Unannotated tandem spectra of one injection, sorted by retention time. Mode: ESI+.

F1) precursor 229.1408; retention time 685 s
108.037 3
116.970 3
149.075 3
155.051 4
160.088 3
160.949 2
163.967 4
168.066 4
169.008 3
170.070 4
175.009 5
175.151 4
184.886 3
187.974 4
189.110 4
190.902 2
200.974 5
205.107 5
211.114 2
211.126 3
211.171 3
229.140 100

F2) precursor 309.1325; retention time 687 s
90.060 10
138.051 11
140.907 9
155.021 13
156.068 14
167.036 7
168.037 10
171.021 7
198.049 9
214.081 9
218.899 11
229.094 7
232.042 9
232.081 8
249.118 6
251.096 6
258.861 9
270.174 7
274.091 34
275.100 11
292.093 5
292.122 13
307.114 15
307.159 10
307.179 10
309.130 100

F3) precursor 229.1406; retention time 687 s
119.974 5
129.971 5
147.092 2
149.080 6
164.957 6
181.970 3
184.888 4
186.985 9
189.115 12
189.984 4
190.102 6
190.123 3
205.985 4
210.876 5
211.127 3
213.062 5
229.141 100

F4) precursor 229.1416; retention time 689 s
91.050 6
148.098 6
150.094 4
163.004 8
163.966 15
167.968 4
184.890 12
185.095 5
186.978 3
187.062 4
188.975 4
197.044 8
211.058 6
211.127 4
229.141 100

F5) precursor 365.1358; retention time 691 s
160.064 6
184.108 3
184.870 3
226.947 5
237.112 6
249.144 5
298.878 4
298.986 6
321.174 5
323.153 3
347.310 3
363.136 5
363.182 9
363.245 7
363.289 11
365.137 100

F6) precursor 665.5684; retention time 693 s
121.009 4
136.069 2
137.006 3
153.005 8
155.013 2
171.015 7
180.967 2
181.066 3
184.072 3
187.060 2
203.125 2
253.119 2
258.037 3
273.186 2
285.291 2
333.956 2
356.319 2
391.306 5
392.306 2
393.309 2
470.731 3
509.796 2
513.151 3
525.191 2
562.749 2
643.488 3
643.589 18
644.589 4
645.577 4
662.445 5
662.487 3
662.913 2
663.030 2
663.502 6
663.560 2
665.571 100

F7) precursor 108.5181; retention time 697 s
80.934 53
98.016 88
98.955 100

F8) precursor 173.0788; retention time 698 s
88.910 10
90.977 5
126.007 5
130.061 29
156.057 6
173.076 100

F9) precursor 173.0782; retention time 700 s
101.064 11
112.119 18
119.955 10
130.064 23
132.100 9
158.082 6
158.102 9
173.077 100

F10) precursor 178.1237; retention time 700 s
94.063 8
101.003 13
119.049 6
123.078 7
137.102 9
138.071 6
138.096 9
178.124 100

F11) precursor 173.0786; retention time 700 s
113.035 6
130.061 39
133.076 7
173.079 100

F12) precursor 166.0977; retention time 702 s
84.080 13
88.050 9
107.086 10
109.040 11
123.082 9
124.038 10
124.088 100
125.078 11
125.109 13
126.119 12
148.090 39
150.068 11
166.100 88

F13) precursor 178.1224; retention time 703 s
91.056 6
109.075 12
119.055 19
126.066 8
137.924 9
147.091 12
149.020 8
149.083 11
151.120 13
178.123 100

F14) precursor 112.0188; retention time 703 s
88.005 36
88.888 6
89.002 11
89.025 7
97.009 100
97.993 15
98.007 51
100.013 34
101.108 5
106.016 72
107.013 31
109.017 25
110.018 39

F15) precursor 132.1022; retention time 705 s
84.997 30
86.099 42
88.004 87
90.982 29
97.012 76
98.006 27
106.015 39
109.020 33
111.018 92
112.017 13
115.962 21
120.026 58
121.025 44
121.965 100

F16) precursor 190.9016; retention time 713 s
84.046 80
115.110 80
118.078 100
123.973 97
131.081 53
147.079 60
150.103 90
151.125 53
172.088 67
173.111 37

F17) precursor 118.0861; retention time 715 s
116.971 12
117.959 9
117.981 14
118.055 6
118.086 100

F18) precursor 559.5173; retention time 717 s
92.119 1
168.036 1
184.072 1
223.158 1
243.233 1
248.143 1
260.137 1
264.259 1
282.283 2
299.200 1
305.290 1
337.809 1
388.040 1
390.093 1
391.987 1
416.020 2
417.138 1
426.808 1
462.281 1
504.609 1
505.706 1
506.861 2
538.536 1
545.645 1
547.961 1
548.823 1
552.858 1
556.533 1
557.261 1
557.337 1
557.461 1
559.517 100

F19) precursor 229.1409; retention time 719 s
97.102 3
116.076 4
134.067 3
137.107 3
145.941 2
146.954 3
148.094 3
150.067 3
163.962 4
165.967 4
174.128 2
181.948 3
181.972 2
184.884 3
186.986 2
187.985 3
200.976 3
211.123 3
211.171 2
213.115 2
229.142 100

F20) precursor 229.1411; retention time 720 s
91.984 5
104.108 5
107.057 3
119.976 9
130.062 5
131.088 4
142.951 3
148.085 11
159.946 5
162.999 5
171.042 3
172.088 4
177.938 3
181.976 7
188.974 4
189.114 10
193.162 4
204.992 5
211.118 9
212.134 6
212.157 4
229.139 100

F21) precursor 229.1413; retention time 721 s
103.966 7
142.989 3
146.118 4
148.084 3
149.071 5
162.099 4
167.068 3
167.141 5
170.052 3
174.091 5
175.131 4
177.956 2
181.968 2
182.086 5
184.885 8
186.052 4
186.989 3
187.981 4
190.118 9
206.863 6
206.985 3
211.123 4
212.122 4
227.133 5
229.141 100

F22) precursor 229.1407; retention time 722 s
90.979 4
148.089 4
154.053 6
163.964 7
164.961 3
165.964 3
167.091 2
183.979 4
184.885 5
186.985 10
187.065 3
188.972 2
189.120 6
190.053 4
190.131 4
200.021 6
206.980 3
211.130 4
214.103 4
229.142 100

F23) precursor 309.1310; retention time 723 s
124.075 8
133.964 3
146.041 7
162.104 7
186.183 5
196.060 10
208.167 9
229.122 7
232.066 7
241.042 6
252.069 6
253.147 9
269.304 7
272.865 5
274.065 8
274.091 7
290.052 6
290.963 3
291.163 4
291.228 6
307.187 12
309.131 100

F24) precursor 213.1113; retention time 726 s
132.080 8
138.088 7
157.077 9
171.107 8
173.081 8
175.098 4
213.111 100

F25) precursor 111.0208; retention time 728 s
79.001 12
88.005 33
89.002 9
97.010 100
97.118 8
98.002 16
100.015 20
106.015 65
106.131 8
107.014 13
109.022 41

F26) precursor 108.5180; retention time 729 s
79.000 57
80.940 82
106.015 100

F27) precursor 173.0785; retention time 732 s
110.027 3
130.059 22
131.077 5
151.945 5
164.978 7
173.078 100

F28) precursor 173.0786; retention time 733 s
114.060 6
130.058 18
131.069 6
133.918 6
173.078 100

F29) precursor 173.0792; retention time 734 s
128.101 7
130.058 4
173.079 100

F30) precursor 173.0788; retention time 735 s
130.039 5
130.061 35
157.075 6
173.079 100

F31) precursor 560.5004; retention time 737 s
156.956 1
218.921 1
245.178 1
301.176 1
307.153 1
308.304 1
329.169 1
334.827 1
462.114 1
484.585 2
501.398 1
521.761 1
523.402 1
527.015 1
553.636 1
553.933 1
554.649 1
555.922 1
556.356 1
556.980 1
557.195 1
557.410 1
557.450 1
558.057 1
558.716 1
560.504 100

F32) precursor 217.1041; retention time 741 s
130.042 7
136.090 4
137.096 4
149.079 5
174.103 4
175.031 6
177.082 8
177.113 7
202.124 4
214.855 3
217.104 100

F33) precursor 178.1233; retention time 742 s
101.004 10
101.085 8
119.050 7
121.076 11
136.085 6
138.088 5
155.971 6
178.125 100

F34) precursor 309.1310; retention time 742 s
87.118 6
90.975 11
128.110 10
141.066 10
164.078 8
175.112 11
190.113 5
197.043 8
214.075 7
235.244 10
250.124 6
256.091 14
267.158 8
268.136 9
270.281 5
274.084 30
283.271 6
292.121 8
307.160 14
307.186 15
309.132 100

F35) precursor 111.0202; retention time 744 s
82.930 10
88.005 61
96.010 14
96.983 14
97.010 76
97.087 11
98.007 31
106.016 100
106.946 9
107.011 13
109.013 20

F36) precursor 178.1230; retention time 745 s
119.045 16
121.071 11
122.077 8
124.089 8
136.072 7
137.082 10
161.110 9
178.120 100

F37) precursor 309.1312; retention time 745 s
90.978 8
95.048 7
115.970 10
121.030 8
122.075 5
147.072 6
181.032 10
205.162 6
242.065 4
252.147 4
252.194 6
262.091 5
267.051 8
274.095 24
291.166 8
303.807 8
307.155 9
307.221 7
307.265 7
309.130 100

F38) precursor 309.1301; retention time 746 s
111.077 11
166.980 9
169.047 10
173.029 12
196.066 10
197.085 10
200.083 5
224.205 6
229.011 5
233.090 7
252.101 9
256.082 7
263.202 5
268.062 11
269.115 9
276.269 7
288.110 12
292.079 6
309.129 100

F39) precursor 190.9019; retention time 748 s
84.048 59
104.999 35
125.068 59
125.087 51
133.071 41
147.017 43
148.085 49
149.070 49
149.928 100
150.102 84
151.081 31
167.957 29

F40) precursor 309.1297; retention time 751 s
95.097 8
132.041 9
226.951 9
239.869 10
241.149 13
253.128 7
254.128 5
266.160 13
274.096 10
285.081 10
290.133 5
306.109 6
307.144 9
307.183 6
309.133 100

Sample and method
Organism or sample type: Mus musculus
Instrument: Bruker impact HD (Q-TOF)
Run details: time: embryonic day 15.5
Dataset: Maternal and fetal metabolites during MIA (mosue) E15.5
